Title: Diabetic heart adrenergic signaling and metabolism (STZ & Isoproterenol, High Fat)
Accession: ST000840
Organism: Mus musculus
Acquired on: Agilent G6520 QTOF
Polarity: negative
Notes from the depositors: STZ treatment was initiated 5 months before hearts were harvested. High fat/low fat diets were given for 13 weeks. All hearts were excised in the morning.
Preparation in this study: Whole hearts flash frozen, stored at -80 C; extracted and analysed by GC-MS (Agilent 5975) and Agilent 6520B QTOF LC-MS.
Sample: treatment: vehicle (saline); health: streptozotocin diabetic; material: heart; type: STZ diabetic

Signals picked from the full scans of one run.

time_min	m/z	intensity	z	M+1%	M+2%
9.90	104.031	7.0e3	-	-	-
9.95	141.012	1.5e4	-	-	-
10.00	176.038	4.9e3	-	-	-
10.08	325.098	6.3e3	-	-	-
10.11	131.042	1.1e4	-	-	-
10.24	154.057	4.0e4	-	-	-
10.28	212.014	4.8e3	-	-	-
10.29	235.032	5.4e3	-	-	-
10.36	441.121	5.3e3	-	-	-
10.36	701.458	4.9e3	-	-	-
10.41	699.458	1.0e4	1	50	-
10.43	868.542	1.3e4	1	56	-
10.44	835.512	1.7e4	-	-	-
10.44	861.529	1.1e4	1	54	-
10.44	268.793	8.3e3	-	-	-
10.44	266.796	5.4e3	-	-	-
10.44	94.922	5.2e3	-	-	-
10.46	92.925	7.2e3	-	-	-
10.46	270.790	5.4e3	-	-	-
10.46	152.878	4.7e3	-	-	-
10.49	145.049	2.0e4	1	8	-
10.51	834.509	3.3e4	-	-	-
10.51	300.031	1.1e4	1	14	-
10.51	836.515	5.8e3	1	28	-
10.51	134.891	4.6e3	-	-	-
10.54	270.968	4.9e3	-	-	-
10.63	188.933	7.1e3	-	-	-
10.64	246.891	4.6e3	-	-	-
10.69	148.980	5.5e3	-	-	-
10.71	171.022	7.2e3	-	-	-
10.73	187.037	1.1e6	1	7	-
10.73	108.987	7.0e3	1	6	-
10.73	89.022	5.7e3	1	6	-
10.74	186.040	2.8e5	-	-	-
10.74	115.017	8.9e4	-	-	-
10.74	1010.004	4.0e4	1	23	4
10.74	114.021	2.0e4	-	-	-
10.74	223.013	6.3e3	1	8	-
10.74	146.978	5.8e3	1	7	-
10.74	193.001	5.5e3	1	10	-
10.76	221.005	1.2e4	1	14	-
10.76	111.002	8.2e3	1	6	-
10.78	922.596	6.5e3	1	62	20
10.82	181.044	5.5e3	-	-	-
10.84	200.055	6.7e3	-	-	-
10.86	287.050	8.0e3	1	12	7
10.91	189.034	3.2e4	-	-	-
10.91	129.014	5.5e3	-	-	-
10.91	856.492	4.9e3	1	58	23
10.91	174.012	4.4e3	-	-	-
10.92	122.963	6.3e3	-	-	-
10.94	965.980	6.3e3	1	23	7
11.02	438.162	9.4e3	1	26	10
11.02	452.167	7.4e3	1	47	12
11.02	316.113	7.3e3	-	-	-
11.04	445.189	3.0e4	1	22	5
11.04	549.161	1.3e4	1	26	10
11.04	276.054	1.1e4	1	12	37
11.04	226.083	1.0e4	1	10	-
11.04	254.073	9.0e3	1	11	41
11.04	321.073	6.6e3	-	-	-
11.06	218.097	5.0e5	1	10	1
11.06	146.077	3.0e4	1	8	-
11.06	322.069	2.7e4	1	18	7
11.06	240.079	9.1e3	-	-	-
11.06	88.038	9.0e3	-	-	-
11.06	437.198	7.5e3	-	-	-
11.06	444.193	7.3e3	-	-	-
11.06	244.093	5.4e3	-	-	-
11.06	548.164	5.4e3	-	-	-
11.16	309.104	5.7e4	1	15	6
11.21	894.573	6.5e3	-	-	-
11.22	150.012	6.2e3	-	-	-
11.24	128.031	7.5e4	1	7	-
11.42	892.585	1.2e4	-	-	-
11.55	893.588	7.4e3	-	-	-
11.55	103.036	5.6e3	1	7	-
11.57	217.076	1.7e4	-	-	-
11.57	173.098	1.3e4	1	10	-
11.69	762.489	8.8e3	-	-	-
11.87	151.021	1.7e5	1	7	1
11.87	173.001	4.6e3	-	-	-
11.89	108.016	8.6e3	1	8	-
11.90	225.092	1.0e4	1	15	-
12.27	135.025	7.1e4	1	5	1
12.27	279.045	1.1e4	1	14	4
12.43	245.036	2.1e4	1	9	9
12.45	181.022	4.9e3	-	-	-
12.58	286.052	4.8e4	1	11	6
12.58	166.012	1.4e4	1	6	-
12.60	145.093	1.1e4	-	-	-
12.62	195.044	5.4e3	-	-	-
12.81	220.880	9.3e3	-	-	-
12.81	59.012	8.2e3	-	-	-
13.00	154.914	5.0e3	-	-	-
13.05	236.854	1.2e4	-	-	-
13.36	324.084	5.5e3	1	17	-
13.61	154.910	4.4e3	-	-	-
13.84	167.015	1.9e4	1	9	-
13.99	169.980	3.6e4	1	6	8
13.99	154.007	1.6e4	1	8	-
13.99	225.946	5.3e3	-	-	-
13.99	243.912	5.0e3	-	-	-
14.01	362.952	8.7e3	-	-	-
14.01	378.927	8.4e3	1	16	28
14.01	324.996	6.2e3	-	-	-
14.01	88.037	5.5e3	-	-	-
14.03	132.026	2.9e5	1	5	1
14.03	303.015	3.7e4	1	10	9
14.03	115.000	2.0e4	1	4	-
14.03	287.041	1.8e4	1	11	-
14.03	340.971	8.4e3	1	13	15
14.03	114.016	7.9e3	-	-	-
14.06	339.012	8.6e3	1	15	-
14.06	71.012	4.9e3	-	-	-
14.07	317.030	3.5e4	1	12	10
14.07	301.057	1.5e4	1	11	-
14.07	354.987	1.2e4	1	9	18
14.07	376.966	8.1e3	1	11	-
14.07	392.944	7.5e3	1	13	25
14.12	146.041	4.9e5	1	6	1
14.12	203.998	4.4e3	1	8	37
14.14	128.031	6.6e4	1	7	1
14.14	102.052	6.3e4	1	7	1
14.14	331.046	5.1e4	1	12	10
14.14	183.995	4.8e4	1	7	8
14.14	168.022	2.3e4	1	8	-
14.14	369.001	2.2e4	1	14	16
14.14	315.072	2.1e4	1	12	-
14.14	353.026	1.6e4	1	13	-
14.14	390.982	1.4e4	-	-	-
14.14	406.956	1.2e4	1	13	25
14.16	239.961	4.5e3	-	-	-
14.17	257.927	4.9e3	-	-	-
14.19	241.954	4.7e3	-	-	-
14.32	220.880	6.1e3	-	-	-
14.34	236.854	5.9e3	-	-	-
14.47	540.040	1.1e4	1	21	6
14.47	428.016	4.4e3	1	14	-
15.14	239.027	6.5e3	1	13	8
15.40	289.107	5.2e3	-	-	-
15.45	445.041	1.6e4	1	15	5
15.75	306.067	7.7e4	1	14	6
15.77	328.049	5.9e3	-	-	-
15.77	272.080	4.4e3	1	15	-
15.78	344.022	7.7e3	-	-	-
15.83	168.037	4.6e3	-	-	-
16.35	140.006	1.2e4	-	-	-
18.32	232.917	2.1e4	-	-	-
18.35	425.069	8.8e3	1	19	15
18.54	318.067	3.0e4	1	16	7
18.62	286.903	8.2e3	-	-	-
18.70	208.927	5.9e3	-	-	-
18.72	124.002	1.2e4	1	4	6
18.73	224.016	3.4e4	1	9	6
18.90	613.124	6.5e3	1	27	-
18.93	174.034	5.7e4	-	-	-
18.93	130.046	1.2e4	1	9	-
18.98	606.058	2.6e4	1	20	6
19.07	147.024	1.9e4	1	7	-
19.07	399.088	1.8e4	1	18	7
19.07	129.015	6.3e3	-	-	-
19.13	187.090	4.7e3	1	12	-
19.15	314.955	8.9e3	-	-	-
19.18	133.009	2.0e5	1	5	-
19.18	114.999	7.5e4	1	6	-
19.18	275.013	7.3e4	1	10	4
19.18	274.016	1.9e4	-	-	-
19.18	135.023	1.5e4	-	-	-
19.18	279.026	9.5e3	-	-	-
19.18	308.982	7.5e3	1	16	14
19.20	137.022	1.3e4	-	-	-
19.23	71.011	1.6e4	1	3	-
19.23	236.980	1.3e4	1	15	9
19.40	582.045	4.9e3	1	22	-
19.41	560.064	3.4e4	1	20	5
19.48	259.014	9.7e3	1	9	-
19.50	229.004	8.2e4	1	7	-
19.50	96.966	2.2e4	-	-	-
19.50	459.018	1.3e4	1	16	7
19.50	270.958	6.7e3	-	-	-
19.50	306.979	5.0e3	1	15	-
19.51	138.974	1.2e4	-	-	-
19.51	384.955	1.1e4	1	18	-
19.53	401.013	9.0e3	1	12	-
19.55	300.040	4.4e3	1	11	-
19.56	343.009	4.6e3	-	-	-
19.58	171.000	5.7e4	1	4	-
19.58	326.951	1.1e4	1	15	16
19.61	784.128	2.6e4	1	34	10
19.63	265.034	1.3e4	-	-	-
19.65	289.024	7.5e3	1	11	-
19.70	210.994	7.5e3	1	7	-
19.78	382.089	6.4e4	1	17	4
19.80	309.092	5.1e3	1	18	-
19.83	357.078	2.9e4	1	14	8
19.84	322.034	6.3e3	-	-	-
19.86	709.092	5.6e3	1	27	20
19.89	323.019	3.3e4	1	12	4
19.89	305.058	1.4e4	2	24	-
19.89	304.052	9.3e3	-	-	-
19.91	611.128	1.8e5	1	25	14
19.91	633.109	2.2e4	1	29	15
19.91	306.065	1.2e4	1	14	-
19.91	649.081	9.0e3	1	28	21
19.98	288.938	7.6e3	-	-	-
20.03	172.951	1.1e4	-	-	-
20.06	208.927	5.1e3	-	-	-
20.08	232.917	2.3e4	-	-	-
20.08	286.903	7.8e3	-	-	-
20.24	368.027	2.0e4	1	15	3
20.24	501.996	1.9e4	1	26	-
20.24	404.003	9.3e3	1	16	-
20.24	383.999	8.8e3	-	-	-
20.26	361.064	2.3e4	-	-	-
20.26	715.082	1.2e4	1	28	-
20.26	406.007	1.0e4	1	15	10
20.26	134.042	7.9e3	-	-	-
20.26	579.975	5.1e3	1	34	25
20.26	731.055	4.6e3	1	30	13
20.28	346.046	5.8e5	1	12	2
20.28	693.101	7.9e4	1	25	6
20.28	424.021	2.0e4	1	20	-
20.28	708.119	6.8e3	1	17	-
20.28	210.994	4.5e3	-	-	-
20.31	558.050	1.6e4	1	18	5
20.33	444.020	5.0e4	1	14	-
20.33	466.001	1.4e4	1	14	6
20.33	503.988	8.7e3	1	22	12
20.33	481.975	5.0e3	1	17	-
20.34	563.973	6.6e3	1	18	-
20.38	112.933	3.1e4	-	-	-
20.44	198.912	9.4e3	-	-	-
20.46	216.921	1.5e4	-	-	-
20.46	194.938	5.1e3	-	-	-
20.48	334.869	6.3e3	-	-	-
20.51	236.896	1.7e4	1	6	-
20.51	176.930	1.0e4	-	-	-
20.54	254.906	9.4e3	-	-	-
20.54	296.863	8.0e3	-	-	-
20.57	78.956	4.8e3	-	-	-
20.61	174.941	1.3e4	-	-	-
20.67	314.878	9.7e3	-	-	-
20.79	374.837	4.7e3	-	-	-
20.96	252.916	6.1e3	-	-	-
20.99	294.873	7.3e3	-	-	-
21.02	234.906	1.7e4	-	-	-
21.04	312.882	9.8e3	1	18	-
21.19	306.067	6.2e3	1	15	7
21.45	286.903	8.1e3	1	18	-
21.50	208.927	5.2e3	-	-	-
21.55	232.917	2.4e4	-	-	-
21.64	272.874	1.6e4	-	-	-
21.64	134.890	6.7e3	-	-	-
21.64	384.021	4.8e3	-	-	-
21.65	362.040	5.6e4	1	13	3
21.67	710.079	7.9e3	1	37	10
21.74	580.956	5.8e3	1	32	-
21.75	384.983	1.2e4	1	16	-
21.75	733.023	5.0e3	-	-	-
21.75	426.007	4.5e3	-	-	-
21.77	717.050	1.7e4	-	-	-
21.77	135.026	7.4e3	-	-	-
21.77	562.945	5.5e3	1	32	-
21.77	445.001	5.1e3	1	20	-
21.78	695.069	7.4e4	1	25	7
21.78	369.011	3.7e4	1	14	-
21.78	502.981	2.1e4	1	25	17
21.78	210.994	5.6e3	-	-	-
21.80	347.030	5.9e5	1	12	-
21.80	425.005	2.2e4	-	-	-
21.82	406.992	1.3e4	-	-	-
21.82	1043.107	5.9e3	-	-	-
21.82	718.053	4.5e3	-	-	-
21.85	404.987	6.0e3	1	18	-
21.92	446.954	2.1e4	1	28	10
21.93	136.887	6.2e3	1	11	-
21.95	194.899	5.7e4	-	-	-
21.95	134.889	1.6e4	-	-	-
21.95	195.899	1.0e4	-	-	-
21.95	116.925	8.5e3	-	-	-
21.97	272.875	3.2e4	-	-	-
21.97	176.889	1.3e4	-	-	-
21.97	273.875	7.5e3	-	-	-
21.97	350.850	6.9e3	1	31	20
21.98	196.898	5.1e3	-	-	-
22.13	289.059	6.7e4	1	13	3
22.15	271.049	5.8e4	1	12	2
22.15	405.062	9.7e3	1	16	-
22.15	336.007	8.5e3	1	11	8
22.15	155.040	4.9e3	1	9	-
22.18	330.565	7.8e3	2	30	-
22.20	298.061	1.4e5	1	10	2
22.20	662.139	2.2e4	1	27	16
22.20	358.025	9.6e3	-	-	-
22.20	320.042	6.9e3	-	-	-
22.20	436.001	5.0e3	1	19	14
22.46	205.028	1.3e4	1	9	-
22.56	191.013	7.0e4	1	8	2
22.56	197.033	3.8e4	-	-	-
22.56	372.960	2.3e4	1	20	11
22.56	111.005	1.5e4	-	-	-
22.56	294.984	1.4e4	1	15	10
22.56	378.980	1.1e4	1	17	12
22.56	301.004	7.5e3	1	9	7
22.58	116.021	8.3e3	-	-	-
22.58	371.963	5.7e3	-	-	-
24.27	426.010	5.0e4	1	14	3
24.29	447.992	6.0e3	1	17	-
24.92	292.882	6.5e3	-	-	-
24.97	231.023	7.0e3	-	-	-
25.00	260.505	8.7e3	2	30	-
25.02	462.053	1.3e5	1	19	4
25.02	230.522	3.6e4	1	5	-
25.02	484.034	1.8e4	1	18	4
25.02	522.017	7.7e3	1	26	10
25.02	134.042	6.8e3	-	-	-
25.03	308.498	1.6e4	2	34	-
25.05	208.528	7.2e3	2	23	-
25.88	154.941	1.2e4	-	-	-
26.13	258.913	7.3e3	-	-	-
26.16	172.951	1.6e4	-	-	-
26.34	336.888	5.9e3	-	-	-
26.51	426.009	1.3e4	1	15	4
26.64	286.902	8.3e3	-	-	-
26.66	232.917	2.4e4	-	-	-
26.66	208.927	5.7e3	-	-	-
26.89	59.012	9.6e3	-	-	-
26.89	325.023	8.5e3	1	25	43
26.89	289.048	7.2e3	1	29	-
26.91	211.072	3.1e4	1	18	6
26.91	93.031	2.3e4	1	7	-
26.93	271.092	9.9e3	1	22	-
26.94	591.278	4.8e3	1	35	-
26.97	637.313	1.3e4	1	34	14
27.02	248.965	5.1e3	-	-	-
27.09	617.287	1.5e4	1	33	-
27.09	285.089	1.4e4	1	23	10
27.09	643.303	1.3e4	1	37	14
27.14	619.301	1.8e4	1	35	-
27.22	265.139	9.8e3	1	16	6
27.29	519.096	9.1e3	1	42	48
27.32	421.215	1.1e4	1	25	12
27.34	465.116	1.1e4	1	37	19
27.34	621.316	1.0e4	1	36	13
27.34	293.170	5.5e3	1	16	-
27.36	279.224	2.0e4	1	20	-
27.39	325.175	5.3e3	1	19	-
27.46	255.225	2.4e4	1	17	-
27.46	281.239	1.1e4	1	20	-
27.46	465.140	5.9e3	-	-	-
27.46	543.085	5.0e3	1	43	31
27.47	441.120	7.5e4	1	30	41
27.47	405.144	6.7e4	1	33	12
27.72	283.255	1.2e4	1	22	-
27.72	835.510	1.1e4	-	-	-
27.79	834.507	2.1e4	-	-	-
27.79	862.530	6.0e3	-	-	-
27.84	861.527	9.9e3	-	-	-
27.85	515.138	6.5e3	1	42	51
28.22	888.544	2.2e4	-	-	-
28.33	887.541	4.0e4	-	-	-
28.33	889.547	7.4e3	-	-	-
28.40	837.524	4.8e3	-	-	-
28.43	635.191	4.7e4	1	46	51
28.43	599.215	1.4e4	1	51	24
28.45	836.520	9.9e3	-	-	-
28.47	810.506	2.9e4	-	-	-
28.53	812.512	4.6e3	-	-	-
28.58	811.510	1.4e4	-	-	-
28.73	331.257	5.6e3	-	-	-
28.75	695.156	5.8e3	1	57	-
28.90	899.540	5.6e3	-	-	-
29.20	786.506	1.5e4	-	-	-
29.41	787.509	7.7e3	-	-	-
29.69	831.260	4.7e3	-	-	-
29.74	829.261	6.8e3	1	64	-
29.76	763.490	3.3e4	1	28	-
29.84	793.285	5.8e3	-	-	-
29.88	762.486	6.9e4	-	-	-
30.03	812.522	5.8e3	-	-	-
30.17	790.509	6.7e3	-	-	-
30.31	788.502	4.3e4	-	-	-
30.36	789.505	2.2e4	-	-	-
30.49	894.564	3.1e4	-	-	-
30.52	832.557	4.5e3	-	-	-
30.66	895.566	1.7e4	-	-	-
30.69	892.582	1.5e4	-	-	-
30.71	868.542	1.7e4	1	55	-
30.74	405.143	6.5e3	-	-	-
30.77	864.551	7.6e3	-	-	-
30.79	893.586	8.6e3	-	-	-
30.79	896.568	5.6e3	-	-	-
31.39	818.561	4.6e3	-	-	-
31.75	794.532	8.9e3	1	47	-
31.97	738.485	5.6e3	-	-	-
32.13	747.494	4.3e4	-	-	-
32.18	746.491	9.0e4	-	-	-
32.61	772.506	5.2e4	-	-	-
32.63	774.513	8.6e3	-	-	-
